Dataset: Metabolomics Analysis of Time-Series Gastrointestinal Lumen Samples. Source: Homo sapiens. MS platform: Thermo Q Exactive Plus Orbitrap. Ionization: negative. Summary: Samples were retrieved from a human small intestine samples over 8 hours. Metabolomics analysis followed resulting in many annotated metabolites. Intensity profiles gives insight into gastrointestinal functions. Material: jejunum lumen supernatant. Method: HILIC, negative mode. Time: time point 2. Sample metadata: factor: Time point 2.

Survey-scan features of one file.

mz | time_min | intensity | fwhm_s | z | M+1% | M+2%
288.155 | 8.16 | 1.8e5 | 5 | 1 | 13 | -
190.927 | 8.16 | 1.7e5 | 13 | - | - | -
318.166 | 8.17 | 7.2e4 | 3 | 1 | 20 | -
102.955 | 8.17 | 2.7e5 | 2 | - | - | -
232.924 | 8.17 | 1.1e5 | 6 | - | - | -
91.058 | 8.18 | 1.2e5 | 1 | - | - | -
133.079 | 8.18 | 7.2e4 | 1 | - | - | -
261.028 | 8.18 | 7.3e4 | 2 | - | - | -
399.271 | 8.19 | 5.3e4 | 3 | 1 | 19 | -
201.067 | 8.19 | 4.9e5 | 3 | 1 | 6 | -
133.079 | 8.19 | 3.1e5 | 2 | 1 | 5 | -
274.140 | 8.19 | 2.4e5 | 3 | 1 | 11 | -
198.048 | 8.19 | 1.9e5 | 3 | 1 | 5 | -
635.278 | 8.19 | 1.5e5 | 2 | 1 | 29 | -
350.135 | 8.19 | 1.4e5 | 2 | 1 | 15 | -
269.055 | 8.19 | 1.1e5 | 3 | - | - | -
130.061 | 8.19 | 1.1e5 | 2 | - | - | -
191.038 | 8.19 | 1.0e5 | 2 | - | - | -
245.113 | 8.19 | 8.8e4 | 3 | - | - | -
444.245 | 8.19 | 8.5e4 | 2 | 1 | 23 | -
289.150 | 8.19 | 6.3e4 | 2 | - | - | -
314.100 | 8.20 | 3.4e5 | 6 | 1 | 10 | 28
244.129 | 8.20 | 2.8e5 | 2 | 1 | 10 | -
88.039 | 8.20 | 2.0e5 | 3 | - | - | -
101.023 | 8.20 | 1.3e5 | 5 | - | - | -
337.042 | 8.20 | 8.8e4 | 3 | 1 | 8 | -
218.962 | 8.21 | 1.9e5 | 7 | - | - | -
133.049 | 8.21 | 1.8e5 | 6 | 1 | 8 | 14
75.007 | 8.21 | 1.4e5 | 3 | - | - | -
324.129 | 8.21 | 1.2e5 | 4 | 1 | 11 | -
116.070 | 8.21 | 1.1e5 | 4 | - | - | -
113.023 | 8.21 | 1.0e5 | 8 | - | - | -
154.946 | 8.21 | 7.5e4 | 7 | - | - | -
173.956 | 8.21 | 7.2e4 | 7 | - | - | -
278.123 | 8.21 | 6.8e4 | 3 | 1 | 13 | -
116.927 | 8.22 | 4.8e5 | 4 | - | - | -
119.033 | 8.22 | 3.8e5 | 1 | 1 | 10 | -
61.987 | 8.22 | 3.2e5 | 9 | - | - | -
191.055 | 8.22 | 2.7e5 | 23 | 1 | 8 | -
140.984 | 8.22 | 2.4e5 | 3 | - | - | -
179.055 | 8.22 | 2.1e5 | 4 | 1 | 5 | -
341.108 | 8.22 | 1.9e5 | 3 | 1 | 12 | -
258.145 | 8.22 | 1.7e5 | 2 | - | - | -
233.040 | 8.22 | 1.5e5 | 4 | 1 | 6 | 13
101.034 | 8.22 | 1.3e5 | 2 | - | - | -
87.007 | 8.22 | 1.3e5 | 25 | - | - | -
143.950 | 8.22 | 1.1e5 | 4 | - | - | -
94.979 | 8.22 | 9.9e4 | 5 | - | - | -
281.113 | 8.22 | 8.2e4 | 2 | - | - | -
129.018 | 8.22 | 8.0e4 | 32 | - | - | -
159.045 | 8.22 | 5.5e4 | 3 | - | - | -
133.013 | 8.22 | 5.4e4 | 3 | - | - | -
160.051 | 8.22 | 5.4e4 | 4 | - | - | -
142.980 | 8.22 | 5.3e4 | 9 | - | - | -
278.998 | 8.22 | 4.3e5 | 3 | 1 | 11 | -
203.102 | 8.22 | 4.1e5 | 2 | 1 | 10 | -
277.992 | 8.22 | 3.9e5 | 3 | - | - | -
229.936 | 8.22 | 2.9e5 | 4 | 1 | 5 | 14
353.087 | 8.22 | 2.8e5 | 4 | 1 | 20 | -
100.932 | 8.22 | 2.7e5 | 35 | - | - | -
387.113 | 8.22 | 1.7e5 | 4 | 1 | 13 | -
233.929 | 8.22 | 1.6e5 | 4 | - | - | -
147.028 | 8.22 | 1.3e5 | 5 | - | - | -
330.166 | 8.22 | 1.0e5 | 2 | - | - | -
237.995 | 8.22 | 9.2e4 | 4 | - | - | -
84.007 | 8.22 | 8.8e4 | 3 | - | - | -
185.946 | 8.22 | 8.7e4 | 4 | - | - | -
186.933 | 8.22 | 7.6e4 | 4 | - | - | -
236.988 | 8.22 | 7.4e4 | 4 | - | - | -
165.021 | 8.22 | 7.4e4 | 3 | - | - | -
117.927 | 8.22 | 7.0e4 | 26 | - | - | -
203.936 | 8.22 | 6.6e4 | 2 | - | - | -
189.939 | 8.22 | 5.2e4 | 4 | - | - | -
101.023 | 8.23 | 3.2e5 | 3 | - | - | -
101.034 | 8.23 | 2.5e5 | 2 | - | - | -
314.150 | 8.23 | 1.9e5 | 2 | 1 | 11 | 30
188.940 | 8.23 | 1.8e5 | 4 | 1 | 14 | -
313.143 | 8.23 | 1.5e5 | 2 | - | - | -
157.930 | 8.23 | 1.0e5 | 3 | - | - | -
207.050 | 8.23 | 7.2e4 | 341 | - | - | -
425.188 | 8.23 | 6.6e4 | 2 | - | - | -
161.055 | 8.23 | 6.4e4 | 3 | - | - | -
390.869 | 8.23 | 5.9e4 | 3 | - | - | -
129.935 | 8.23 | 5.6e4 | 5 | - | - | -
221.077 | 8.23 | 5.2e5 | 2 | 1 | 7 | -
132.866 | 8.23 | 3.7e5 | 2 | - | - | -
180.972 | 8.23 | 2.3e5 | 4 | - | - | -
66.770 | 8.23 | 1.3e5 | 3 | - | - | -
143.045 | 8.23 | 8.8e4 | 2 | - | - | -
66.771 | 8.23 | 8.2e4 | 2 | - | - | -
203.066 | 8.23 | 8.1e4 | 2 | - | - | -
64.263 | 8.23 | 6.7e4 | 3 | - | - | -
297.093 | 8.23 | 6.3e4 | 3 | - | - | -
284.073 | 8.24 | 4.2e5 | 3 | 1 | 8 | -
335.070 | 8.24 | 2.2e5 | 3 | 1 | 12 | -
403.057 | 8.24 | 5.7e4 | 3 | - | - | -
268.080 | 8.24 | 5.4e4 | 3 | - | - | -
61.987 | 8.24 | 2.7e5 | 10 | - | - | -
306.093 | 8.24 | 1.7e5 | 3 | - | - | -
311.108 | 8.24 | 1.3e5 | 3 | 1 | 11 | 25
65.013 | 8.24 | 1.1e5 | 4 | - | - | -
362.005 | 8.24 | 5.3e4 | 3 | - | - | -
116.927 | 8.25 | 4.0e5 | 1 | - | - | -
230.113 | 8.25 | 1.4e5 | 2 | 1 | 10 | -
304.150 | 8.25 | 9.4e4 | 3 | 1 | 15 | -
116.927 | 8.27 | 4.1e5 | 2 | - | - | -
349.089 | 8.27 | 8.0e4 | 3 | 1 | 17 | 28
598.246 | 8.27 | 7.3e4 | 2 | 1 | 28 | -
267.145 | 8.27 | 6.4e4 | 3 | 1 | 13 | -
371.265 | 8.27 | 6.2e4 | 3 | 1 | 21 | -
295.066 | 8.27 | 5.5e4 | 3 | - | - | -
75.007 | 8.27 | 1.3e5 | 6 | - | - | -
251.076 | 8.27 | 9.0e4 | 2 | - | - | -
245.113 | 8.28 | 9.3e4 | 2 | 1 | 13 | -
273.890 | 8.28 | 5.3e4 | 17 | - | - | -
297.082 | 8.29 | 1.7e5 | 2 | 1 | 12 | -
346.161 | 8.29 | 1.2e5 | 3 | 1 | 19 | -
89.023 | 8.29 | 4.7e5 | 3 | - | - | -
116.927 | 8.29 | 4.1e5 | 3 | - | - | -
65.013 | 8.29 | 1.2e5 | 3 | - | - | -
286.911 | 8.29 | 5.4e4 | 9 | - | - | -
208.933 | 8.29 | 2.8e5 | 16 | - | - | -
210.930 | 8.29 | 1.2e5 | 10 | - | - | -
242.077 | 8.29 | 7.9e4 | 2 | - | - | -
318.166 | 8.29 | 7.5e4 | 3 | - | - | -
104.952 | 8.31 | 8.3e4 | 7 | - | - | -
232.924 | 8.31 | 9.1e4 | 8 | - | - | -
315.166 | 8.32 | 5.5e4 | 3 | 1 | 14 | -
132.866 | 8.32 | 4.5e5 | 5 | - | - | -
275.053 | 8.32 | 1.5e5 | 3 | 1 | 9 | 32
92.926 | 8.32 | 6.1e4 | 9 | - | - | -
102.955 | 8.33 | 2.4e5 | 4 | - | - | -
190.927 | 8.33 | 1.7e5 | 17 | - | - | -
65.013 | 8.33 | 9.8e4 | 3 | - | - | -
132.866 | 8.33 | 4.6e5 | 13 | - | - | -
116.927 | 8.33 | 3.9e5 | 2 | - | - | -
345.177 | 8.33 | 7.3e4 | 2 | 1 | 21 | -
316.150 | 8.35 | 1.0e5 | 2 | 1 | 14 | -
235.075 | 8.35 | 6.0e4 | 2 | - | - | -
215.102 | 8.37 | 2.6e5 | 2 | 1 | 10 | -
89.023 | 8.37 | 4.3e5 | 5 | - | - | -
288.156 | 8.37 | 5.4e4 | 3 | - | - | -
388.171 | 8.37 | 5.3e4 | 3 | 1 | 19 | -
371.265 | 8.39 | 1.2e5 | 3 | 1 | 19 | -
186.037 | 8.39 | 2.8e5 | 4 | - | - | -
346.161 | 8.39 | 1.2e5 | 4 | 1 | 15 | -
176.008 | 8.39 | 8.3e4 | 4 | - | - | -
292.015 | 8.39 | 7.3e4 | 3 | - | - | -
373.172 | 8.39 | 6.0e4 | 3 | - | - | -
361.172 | 8.40 | 1.2e5 | 3 | 1 | 20 | -
133.049 | 8.40 | 6.8e4 | 9 | - | - | -
124.084 | 8.40 | 2.5e5 | 2 | 1 | 14 | -
65.013 | 8.40 | 1.3e5 | 6 | - | - | -
75.007 | 8.40 | 1.2e5 | 14 | - | - | -
74.023 | 8.40 | 6.9e4 | 4 | - | - | -
264.122 | 8.41 | 3.0e5 | 3 | 1 | 9 | -
181.040 | 8.41 | 2.8e5 | 5 | 1 | 4 | 33
297.046 | 8.41 | 2.2e5 | 4 | - | - | -
75.029 | 8.41 | 2.2e5 | 3 | - | - | -
465.197 | 8.41 | 1.5e5 | 3 | 1 | 17 | -
258.978 | 8.41 | 9.3e4 | 3 | 1 | 12 | -
208.059 | 8.41 | 8.6e4 | 4 | - | - | -
337.140 | 8.41 | 8.2e4 | 3 | 1 | 12 | -
268.147 | 8.41 | 7.5e4 | 3 | - | - | -
122.074 | 8.41 | 3.7e5 | 2 | 1 | 10 | 5
264.009 | 8.41 | 3.5e5 | 3 | 1 | 11 | -
303.145 | 8.41 | 5.4e4 | 3 | - | - | -
122.074 | 8.42 | 3.4e5 | 4 | 1 | 11 | 5
245.113 | 8.42 | 1.4e5 | 2 | 1 | 11 | -
613.330 | 8.42 | 6.5e4 | 2 | 1 | 18 | -
190.062 | 8.42 | 6.4e4 | 5 | - | - | -
259.056 | 8.42 | 1.4e5 | 5 | 1 | 7 | -
345.177 | 8.43 | 5.5e4 | 3 | 1 | 16 | -
327.043 | 8.43 | 8.6e4 | 5 | - | - | -
286.140 | 8.43 | 5.6e4 | 2 | - | - | -
116.927 | 8.43 | 3.6e5 | 1 | - | - | -
231.098 | 8.43 | 2.2e5 | 2 | 1 | 10 | -
87.007 | 8.44 | 8.7e4 | 2 | - | - | -
463.222 | 8.44 | 5.8e4 | 3 | 1 | 30 | -
116.927 | 8.45 | 3.6e5 | 2 | - | - | -
159.076 | 8.46 | 2.4e5 | 2 | 1 | 7 | -
309.108 | 8.46 | 8.1e4 | 2 | - | - | -
316.116 | 8.46 | 7.9e4 | 3 | 1 | 11 | 30
321.082 | 8.47 | 1.0e5 | 2 | 1 | 14 | 10
299.075 | 8.47 | 7.8e4 | 3 | - | - | -
274.140 | 8.47 | 1.2e5 | 4 | 1 | 12 | -
387.187 | 8.47 | 5.3e4 | 2 | - | - | -
102.955 | 8.48 | 1.8e5 | 7 | - | - | -
203.102 | 8.49 | 2.6e5 | 3 | 1 | 9 | -
115.919 | 8.49 | 9.3e4 | 1 | - | - | -
372.188 | 8.49 | 8.4e4 | 3 | 1 | 15 | -
302.135 | 8.49 | 2.3e5 | 2 | 1 | 16 | -
324.117 | 8.49 | 6.1e4 | 2 | - | - | -
304.150 | 8.49 | 9.0e4 | 3 | 1 | 12 | -
379.100 | 8.50 | 4.0e5 | 2 | 1 | 15 | 31
389.129 | 8.50 | 1.2e5 | 2 | 1 | 15 | -
299.918 | 8.50 | 9.5e4 | 26 | - | - | -
65.013 | 8.50 | 8.7e4 | 2 | - | - | -
343.123 | 8.50 | 1.2e5 | 3 | 1 | 14 | -
316.150 | 8.50 | 5.3e4 | 3 | 1 | 14 | -
61.987 | 8.51 | 2.1e5 | 8 | - | - | -
248.960 | 8.51 | 1.5e5 | 7 | 1 | 6 | -
101.023 | 8.51 | 6.9e4 | 6 | - | - | -
116.927 | 8.51 | 3.7e5 | 2 | - | - | -
349.089 | 8.51 | 1.8e5 | 3 | 1 | 14 | 30
89.023 | 8.51 | 4.5e5 | 7 | - | - | -
316.947 | 8.51 | 9.4e4 | 6 | - | - | -
87.007 | 8.51 | 8.6e4 | 8 | - | - | -
219.954 | 8.51 | 6.8e4 | 2 | - | - | -
313.113 | 8.51 | 6.0e4 | 3 | 1 | 14 | -
214.048 | 8.52 | 9.3e4 | 2 | - | - | -
260.957 | 8.52 | 7.4e4 | 2 | - | - | -
224.076 | 8.52 | 6.6e4 | 3 | - | - | -
445.071 | 8.54 | 1.0e5 | 2 | - | - | -
61.987 | 8.54 | 1.1e5 | 3 | - | - | -
465.197 | 8.54 | 2.7e5 | 4 | - | - | -
460.166 | 8.54 | 8.1e4 | 4 | 1 | 21 | -
173.925 | 8.56 | 7.1e4 | 4 | - | - | -
115.919 | 8.56 | 1.0e5 | 7 | - | - | -
96.778 | 8.57 | 2.3e5 | 3 | - | - | -
100.932 | 8.57 | 2.2e5 | 12 | - | - | -
751.211 | 8.57 | 1.8e5 | 3 | 1 | 28 | 12
719.200 | 8.57 | 1.7e5 | 4 | 1 | 22 | -
96.780 | 8.57 | 1.2e5 | 3 | - | - | -
116.024 | 8.57 | 9.5e4 | 34 | - | - | -
85.277 | 8.57 | 9.1e4 | 3 | - | - | -
436.030 | 8.57 | 8.5e4 | 4 | 1 | 31 | -
729.229 | 8.57 | 8.2e4 | 3 | 1 | 30 | -
75.914 | 8.57 | 7.9e4 | 2 | - | - | -
533.135 | 8.57 | 6.8e4 | 4 | 1 | 14 | -
429.123 | 8.57 | 5.7e4 | 4 | - | - | -
129.935 | 8.57 | 6.5e4 | 6 | - | - | -
533.170 | 8.57 | 5.8e4 | 4 | 1 | 17 | -
417.124 | 8.57 | 6.9e4 | 4 | - | - | -
431.139 | 8.58 | 1.8e5 | 4 | - | - | -
409.095 | 8.58 | 1.4e5 | 6 | - | - | -
721.198 | 8.58 | 6.0e4 | 2 | - | - | -
231.098 | 8.59 | 1.0e5 | 3 | - | - | -
417.198 | 8.59 | 8.8e4 | 2 | 1 | 21 | -
441.032 | 8.59 | 6.9e4 | 5 | 1 | 23 | 30
459.043 | 8.59 | 6.9e4 | 5 | 1 | 22 | -
94.271 | 8.59 | 6.4e4 | 6 | - | - | -
523.088 | 8.59 | 1.6e5 | 3 | 1 | 16 | -
445.071 | 8.59 | 1.5e5 | 3 | 1 | 13 | 30
385.256 | 8.59 | 1.1e5 | 3 | 1 | 20 | -
87.007 | 8.59 | 8.3e4 | 1 | - | - | -
430.193 | 8.59 | 5.3e4 | 2 | - | - | -
116.927 | 8.61 | 2.1e5 | 1 | - | - | -
65.013 | 8.61 | 1.2e5 | 6 | - | - | -
75.007 | 8.61 | 1.1e5 | 2 | - | - | -
116.927 | 8.61 | 2.8e5 | 1 | - | - | -
61.987 | 8.61 | 1.7e5 | 2 | - | - | -
357.250 | 8.61 | 1.1e5 | 2 | 1 | 22 | -
373.172 | 8.61 | 7.2e4 | 5 | - | - | -
304.150 | 8.61 | 5.4e4 | 3 | - | - | -
189.087 | 8.61 | 5.4e4 | 2 | - | - | -
248.959 | 8.63 | 1.5e5 | 6 | - | - | -
65.013 | 8.63 | 8.9e4 | 2 | - | - | -
172.956 | 8.64 | 2.2e5 | 6 | - | - | -
316.947 | 8.64 | 8.2e4 | 6 | - | - | -
180.972 | 8.64 | 7.3e4 | 6 | - | - | -
89.023 | 8.65 | 4.3e5 | 11 | - | - | -
116.927 | 8.65 | 3.0e5 | 2 | - | - | -
102.955 | 8.65 | 1.7e5 | 6 | - | - | -
75.007 | 8.65 | 1.0e5 | 4 | - | - | -
218.962 | 8.65 | 5.7e4 | 6 | - | - | -
208.933 | 8.65 | 1.6e5 | 6 | - | - | -
104.952 | 8.65 | 6.0e4 | 4 | - | - | -
237.061 | 8.65 | 6.0e4 | 3 | - | - | -
129.018 | 8.65 | 5.5e4 | 4 | - | - | -
61.987 | 8.65 | 1.9e5 | 5 | - | - | -
391.234 | 8.65 | 6.8e4 | 3 | 1 | 26 | -
343.123 | 8.65 | 6.7e4 | 4 | - | - | -
132.866 | 8.66 | 4.5e5 | 4 | - | - | -
87.007 | 8.66 | 8.4e4 | 21 | - | - | -
140.984 | 8.66 | 7.8e4 | 13 | - | - | -
210.930 | 8.66 | 7.0e4 | 6 | - | - | -
346.161 | 8.66 | 1.1e5 | 5 | - | - | -
388.171 | 8.66 | 1.0e5 | 3 | - | - | -
274.140 | 8.67 | 9.6e4 | 3 | 1 | 10 | -
190.927 | 8.67 | 1.9e5 | 8 | - | - | -
332.145 | 8.67 | 1.2e5 | 5 | 1 | 14 | -
299.918 | 8.67 | 8.8e4 | 7 | - | - | -
65.013 | 8.68 | 9.3e4 | 3 | - | - | -
672.367 | 8.68 | 6.6e4 | 3 | 1 | 27 | -
75.007 | 8.69 | 1.1e5 | 8 | - | - | -
116.927 | 8.69 | 3.1e5 | 3 | - | - | -
245.042 | 8.69 | 1.5e5 | 2 | 1 | 6 | -
164.037 | 8.69 | 1.3e5 | 3 | - | - | -
145.060 | 8.69 | 4.6e5 | 1 | - | - | -
172.087 | 8.69 | 1.1e5 | 4 | 1 | 7 | -
302.100 | 8.70 | 1.7e5 | 3 | 1 | 9 | -
131.075 | 8.70 | 1.6e5 | 1 | - | - | -
132.059 | 8.70 | 5.2e4 | 1 | - | - | -
213.048 | 8.71 | 1.5e5 | 4 | 1 | 7 | -
127.050 | 8.71 | 7.3e4 | 1 | - | - | -
374.156 | 8.71 | 6.3e4 | 3 | 1 | 15 | -
324.057 | 8.72 | 8.5e4 | 5 | - | - | -
217.073 | 8.72 | 6.4e4 | 5 | - | - | -
128.034 | 8.72 | 5.9e4 | 4 | - | - | -
131.075 | 8.72 | 3.0e5 | 1 | 1 | 7 | -
318.143 | 8.72 | 2.4e5 | 3 | 1 | 13 | -
229.936 | 8.72 | 2.3e5 | 19 | 1 | 6 | 12
130.069 | 8.72 | 6.3e4 | 3 | - | - | -
337.026 | 8.73 | 3.8e5 | 3 | 1 | 15 | -
132.081 | 8.73 | 1.4e5 | 3 | 1 | 5 | -
301.193 | 8.73 | 1.2e5 | 2 | - | - | -
322.168 | 8.73 | 1.2e5 | 3 | - | - | -
132.059 | 8.73 | 1.1e5 | 3 | - | - | -
273.994 | 8.73 | 7.4e4 | 3 | - | - | -
496.257 | 8.73 | 6.1e4 | 2 | 1 | 21 | -
455.228 | 8.73 | 6.1e4 | 3 | 1 | 32 | -
135.047 | 8.73 | 5.5e4 | 5 | - | - | -
492.208 | 8.73 | 4.7e5 | 3 | 1 | 20 | -
291.020 | 8.73 | 3.1e5 | 3 | 1 | 13 | -
208.051 | 8.73 | 2.3e5 | 5 | 1 | 7 | 36
201.087 | 8.73 | 1.8e5 | 2 | 1 | 11 | -
391.162 | 8.73 | 1.2e5 | 3 | 1 | 16 | -
143.950 | 8.73 | 9.6e4 | 18 | - | - | -
361.172 | 8.73 | 7.2e4 | 2 | 1 | 10 | -
89.023 | 8.74 | 3.6e5 | 2 | - | - | -
61.987 | 8.74 | 1.6e5 | 2 | - | - | -
487.177 | 8.74 | 7.0e4 | 4 | - | - | -
337.077 | 8.74 | 7.4e4 | 3 | - | - | -
387.187 | 8.75 | 1.1e5 | 3 | 1 | 17 | -
354.054 | 8.75 | 6.6e4 | 5 | - | - | -
338.182 | 8.75 | 6.0e4 | 4 | 1 | 22 | -
286.067 | 8.76 | 1.5e5 | 5 | 1 | 9 | -
102.955 | 8.76 | 5.4e4 | 2 | - | - | -
172.956 | 8.77 | 9.1e4 | 3 | - | - | -
65.013 | 8.77 | 9.6e4 | 2 | - | - | -
280.136 | 8.77 | 2.8e5 | 3 | 1 | 8 | -
348.123 | 8.77 | 5.4e4 | 3 | - | - | -
75.029 | 8.78 | 3.9e5 | 2 | - | - | -
473.235 | 8.78 | 7.0e4 | 3 | 1 | 19 | -
244.962 | 8.79 | 1.3e5 | 3 | - | - | -
233.935 | 8.79 | 8.9e4 | 17 | - | - | -
305.010 | 8.79 | 6.9e4 | 4 | - | - | -
129.018 | 8.79 | 6.5e4 | 27 | - | - | -
74.023 | 8.79 | 5.5e4 | 3 | - | - | -
234.078 | 8.80 | 3.4e5 | 3 | - | - | -
106.046 | 8.80 | 3.4e5 | 3 | 1 | 11 | 15
165.011 | 8.80 | 2.7e5 | 5 | - | - | -
305.084 | 8.80 | 1.8e5 | 3 | 1 | 8 | -
281.018 | 8.80 | 1.6e5 | 4 | - | - | -
353.087 | 8.80 | 1.4e5 | 45 | - | - | -
248.981 | 8.80 | 1.1e5 | 4 | 1 | 24 | -
236.090 | 8.80 | 1.0e5 | 3 | - | - | -
192.030 | 8.80 | 9.5e4 | 4 | - | - | -
446.150 | 8.80 | 7.2e4 | 4 | 1 | 22 | -
233.040 | 8.80 | 6.5e4 | 16 | - | - | -
367.140 | 8.80 | 6.3e4 | 3 | - | - | -
223.100 | 8.80 | 6.1e4 | 2 | - | - | -
96.968 | 8.80 | 5.6e4 | 24 | - | - | -
448.203 | 8.80 | 5.5e4 | 2 | - | - | -
260.124 | 8.80 | 5.4e4 | 2 | - | - | -
315.039 | 8.80 | 5.3e4 | 4 | - | - | -
189.975 | 8.80 | 5.3e4 | 3 | - | - | -
435.127 | 8.80 | 5.3e4 | 2 | - | - | -
304.150 | 8.81 | 4.1e5 | 2 | 1 | 12 | -
451.185 | 8.81 | 3.6e5 | 3 | 1 | 18 | -
189.087 | 8.81 | 1.9e5 | 2 | - | - | -
133.013 | 8.81 | 9.6e4 | 10 | - | - | -
186.933 | 8.81 | 6.4e4 | 16 | - | - | -
73.014 | 8.81 | 6.1e4 | 3 | - | - | -
245.987 | 8.81 | 6.1e4 | 3 | - | - | -
172.021 | 8.81 | 6.2e4 | 5 | - | - | -
116.927 | 8.82 | 3.2e5 | 4 | - | - | -
389.129 | 8.82 | 1.4e5 | 4 | 1 | 16 | -
373.071 | 8.82 | 6.2e4 | 4 | - | - | -
61.987 | 8.82 | 1.3e5 | 1 | - | - | -
167.008 | 8.82 | 9.3e4 | 5 | - | - | -
206.978 | 8.82 | 5.4e4 | 5 | - | - | -
343.123 | 8.82 | 1.9e5 | 4 | - | - | -
196.949 | 8.82 | 6.1e4 | 5 | - | - | -
331.161 | 8.83 | 1.4e5 | 2 | 1 | 15 | -
290.135 | 8.83 | 1.2e5 | 3 | 1 | 10 | -
243.028 | 8.83 | 8.3e4 | 5 | - | - | -
311.015 | 8.83 | 5.3e4 | 2 | - | - | -
132.866 | 8.83 | 4.2e5 | 8 | - | - | -
134.063 | 8.83 | 1.4e5 | 2 | - | - | -
341.108 | 8.84 | 3.1e5 | 5 | 1 | 13 | -
172.956 | 8.84 | 7.3e4 | 3 | - | - | -
102.955 | 8.84 | 5.9e4 | 3 | - | - | -
140.984 | 8.84 | 5.6e4 | 6 | - | - | -
387.113 | 8.85 | 3.3e5 | 3 | 1 | 15 | -
161.044 | 8.85 | 2.2e5 | 53 | 1 | 7 | -
202.051 | 8.85 | 1.5e5 | 2 | 1 | 8 | -
404.103 | 8.85 | 1.2e5 | 6 | 1 | 14 | -
358.172 | 8.85 | 8.3e4 | 3 | - | - | -
455.100 | 8.85 | 7.3e4 | 2 | 1 | 20 | -
261.089 | 8.85 | 7.2e4 | 2 | - | - | -
264.108 | 8.85 | 5.4e4 | 2 | - | - | -
476.180 | 8.86 | 1.4e5 | 2 | 1 | 16 | -
473.161 | 8.86 | 1.1e5 | 2 | - | - | -
199.032 | 8.86 | 1.0e5 | 2 | - | - | -
132.866 | 8.86 | 2.8e5 | 2 | - | - | -
148.057 | 8.86 | 2.7e5 | 1 | - | - | -
130.046 | 8.86 | 1.5e5 | 1 | - | - | -
113.034 | 8.86 | 1.1e5 | 3 | 1 | 12 | -
